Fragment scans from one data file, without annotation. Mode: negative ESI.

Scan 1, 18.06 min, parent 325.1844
(100.037, 160)
(112.986, 191)
(155.027, 179)
(183.011, 235)
(275.826, 198)
(292.994, 178)
(325.185, 9999)

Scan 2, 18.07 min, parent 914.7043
(78.959, 1959)
(96.970, 9999)
(111.027, 1670)
(163.862, 1520)
(176.936, 3303)
(198.918, 3371)
(216.928, 3247)
(302.261, 1485)
(539.982, 1716)
(566.738, 3474)
(584.749, 5395)
(620.767, 2905)
(646.698, 2342)
(682.729, 2171)

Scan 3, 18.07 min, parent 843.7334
(74.898, 1385)
(77.075, 1301)
(96.970, 9999)
(131.101, 1474)
(176.936, 1926)
(194.945, 2614)
(198.918, 2768)
(216.929, 1876)
(359.741, 1439)
(697.999, 1424)
(757.691, 1396)
(827.033, 1529)

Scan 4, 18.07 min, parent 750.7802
(56.031, 1274)
(96.970, 8368)
(176.936, 3564)
(194.947, 6337)
(195.943, 1393)
(216.929, 2527)
(228.819, 1651)
(318.878, 2409)
(420.825, 6093)
(438.835, 3391)
(456.848, 9999)
(490.507, 1720)

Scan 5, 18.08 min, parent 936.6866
(78.959, 3791)
(78.987, 2043)
(83.912, 1878)
(96.969, 9999)
(176.936, 2341)
(184.841, 2176)
(194.946, 2534)
(216.928, 2837)
(310.313, 2186)
(389.677, 2143)
(492.398, 2505)
(601.403, 2224)
(650.684, 2895)
(686.696, 4323)
(704.712, 4616)
(722.721, 2749)
(817.960, 2688)

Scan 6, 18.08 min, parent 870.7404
(96.969, 7275)
(176.936, 5908)
(194.946, 9999)
(216.929, 1616)
(442.808, 2259)
(460.821, 2092)
(478.827, 6318)
(545.557, 1449)
(568.217, 1432)
(576.809, 5331)

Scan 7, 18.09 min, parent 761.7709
(61.972, 816)
(78.959, 1293)
(96.970, 8686)
(104.983, 971)
(118.979, 821)
(176.936, 5175)
(194.947, 9999)
(225.160, 967)
(350.860, 1110)

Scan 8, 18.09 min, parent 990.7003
(78.959, 2333)
(79.078, 1509)
(96.970, 8393)
(153.170, 1622)
(194.946, 8857)
(198.917, 2929)
(216.931, 2510)
(544.759, 2385)
(562.765, 6039)
(571.923, 1642)
(580.780, 2162)
(598.791, 9999)
(803.515, 2176)
(931.626, 1987)

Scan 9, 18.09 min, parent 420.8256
(58.049, 4184)
(59.996, 4936)
(93.872, 4963)
(146.114, 4968)
(156.079, 5327)
(174.806, 5610)
(247.774, 5126)
(402.813, 9999)

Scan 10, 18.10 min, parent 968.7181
(96.970, 8105)
(110.924, 1127)
(176.936, 5327)
(194.946, 9999)
(442.808, 1716)
(576.807, 7216)
(632.219, 1555)

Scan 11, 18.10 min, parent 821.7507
(78.959, 1256)
(96.970, 9999)
(130.971, 1149)
(176.936, 4748)
(194.946, 8446)
(216.928, 1982)
(267.724, 1193)
(633.255, 1374)
(784.615, 1390)

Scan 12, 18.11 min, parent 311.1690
(97.101, 95)
(108.854, 112)
(122.014, 98)
(183.012, 376)
(254.971, 107)
(311.169, 9999)

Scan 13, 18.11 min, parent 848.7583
(96.970, 5366)
(137.991, 1233)
(155.146, 1595)
(176.936, 2988)
(194.946, 9999)
(197.001, 1260)
(216.928, 2768)
(332.680, 1534)
(340.092, 1721)
(420.822, 1821)
(456.846, 7900)
(464.184, 1682)
(823.606, 1650)

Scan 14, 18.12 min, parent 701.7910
(78.959, 1343)
(96.970, 9999)
(108.148, 793)
(157.911, 822)
(176.936, 5678)
(194.947, 7778)
(206.796, 785)
(270.982, 876)
(383.470, 812)
(616.963, 970)
(686.292, 1101)

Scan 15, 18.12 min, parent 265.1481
(87.855, 106)
(91.325, 408)
(96.960, 2739)
(139.161, 108)
(265.148, 9999)

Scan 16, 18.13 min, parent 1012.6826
(78.959, 2092)
(96.970, 9999)
(194.947, 2827)
(198.917, 2822)
(199.773, 2290)
(237.739, 2561)
(584.748, 3679)
(620.775, 2920)
(718.751, 5331)

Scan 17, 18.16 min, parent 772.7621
(78.959, 562)
(96.970, 5956)
(174.205, 654)
(176.936, 3547)
(194.947, 3247)
(207.754, 611)
(216.928, 1505)
(424.798, 4145)
(442.808, 9999)
(460.818, 6230)
(478.829, 6772)
(522.773, 1196)
(540.783, 660)
(558.798, 1477)
(576.803, 1402)
(616.748, 724)

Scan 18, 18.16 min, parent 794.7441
(72.973, 1366)
(74.895, 1193)
(78.945, 1206)
(96.970, 9999)
(176.937, 2115)
(194.947, 1885)
(198.919, 1981)
(216.928, 1869)
(464.788, 1772)
(526.744, 7904)
(544.755, 7011)
(562.767, 2881)
(580.777, 5781)
(598.790, 2462)

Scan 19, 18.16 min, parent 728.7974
(85.985, 761)
(96.969, 985)
(126.144, 757)
(176.936, 1334)
(194.946, 3781)
(216.929, 1226)
(314.907, 771)
(318.876, 3471)
(328.823, 837)
(336.887, 9999)
(378.838, 814)
(403.100, 810)
(434.866, 1101)
(527.479, 820)

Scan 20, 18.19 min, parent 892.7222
(78.959, 1852)
(96.969, 8339)
(176.936, 1568)
(194.947, 2442)
(198.917, 2505)
(216.928, 1883)
(464.792, 1836)
(526.743, 2549)
(544.755, 9501)
(562.766, 5605)
(580.778, 6738)
(598.786, 9999)
(645.432, 1532)
(878.315, 1780)

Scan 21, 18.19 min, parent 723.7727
(60.044, 868)
(78.959, 2309)
(96.969, 9999)
(176.936, 8637)
(194.947, 4912)
(216.927, 2027)
(494.394, 1240)
(522.342, 1218)

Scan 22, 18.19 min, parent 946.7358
(88.108, 1435)
(96.970, 6332)
(105.037, 1409)
(128.950, 1455)
(194.947, 3503)
(267.748, 1477)
(391.861, 1687)
(438.837, 2712)
(456.844, 9999)
(483.906, 1666)
(554.822, 3149)
(653.114, 1791)

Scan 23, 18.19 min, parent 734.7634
(57.060, 1266)
(69.048, 1131)
(78.959, 1643)
(96.970, 9999)
(176.936, 6703)
(194.947, 2075)
(198.918, 3137)
(216.928, 5488)
(269.093, 1308)

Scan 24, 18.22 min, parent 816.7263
(78.959, 1409)
(96.970, 9999)
(191.059, 1616)
(194.945, 1599)
(198.917, 2350)
(229.120, 1789)
(350.381, 1864)
(566.732, 2235)
(584.750, 2359)
(654.719, 2339)

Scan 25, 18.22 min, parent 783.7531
(67.060, 956)
(96.970, 9999)
(176.936, 2510)
(194.946, 1892)
(216.929, 2217)

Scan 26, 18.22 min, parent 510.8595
(52.925, 446)
(52.928, 499)
(92.042, 529)
(96.970, 699)
(158.990, 584)
(198.918, 2339)
(216.928, 9999)
(314.905, 2336)
(340.381, 674)
(349.764, 723)

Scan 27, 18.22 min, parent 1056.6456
(96.970, 9999)
(176.937, 2661)
(194.945, 2658)
(322.203, 2431)
(543.290, 2666)
(603.185, 2479)
(749.275, 2510)
(829.380, 2866)

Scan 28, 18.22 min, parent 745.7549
(78.959, 5366)
(96.970, 9999)
(176.936, 2370)
(194.947, 1943)
(198.918, 4602)
(216.929, 4633)
(386.459, 1466)
(486.385, 1263)
(551.076, 1197)
(632.138, 1213)

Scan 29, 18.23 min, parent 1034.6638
(78.959, 7841)
(88.050, 3786)
(96.970, 9999)
(114.952, 4582)
(184.832, 4956)
(344.759, 4978)
(686.697, 5170)
(704.696, 5146)
(1004.568, 6352)

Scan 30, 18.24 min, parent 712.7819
(78.959, 2064)
(96.970, 7875)
(130.061, 1734)
(176.936, 6713)
(194.947, 9999)
(216.929, 2378)
(266.056, 1622)
(292.173, 1712)
(328.130, 1799)
(494.318, 1714)

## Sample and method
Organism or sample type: Homo sapiens
Instrument: Thermo Q Exactive Orbitrap
Strain: LNCaP AI
Method: negative polarity, reversed-phase C18
Material: LNCaP AI cells
Extract: butanol-methanol (1:1)
This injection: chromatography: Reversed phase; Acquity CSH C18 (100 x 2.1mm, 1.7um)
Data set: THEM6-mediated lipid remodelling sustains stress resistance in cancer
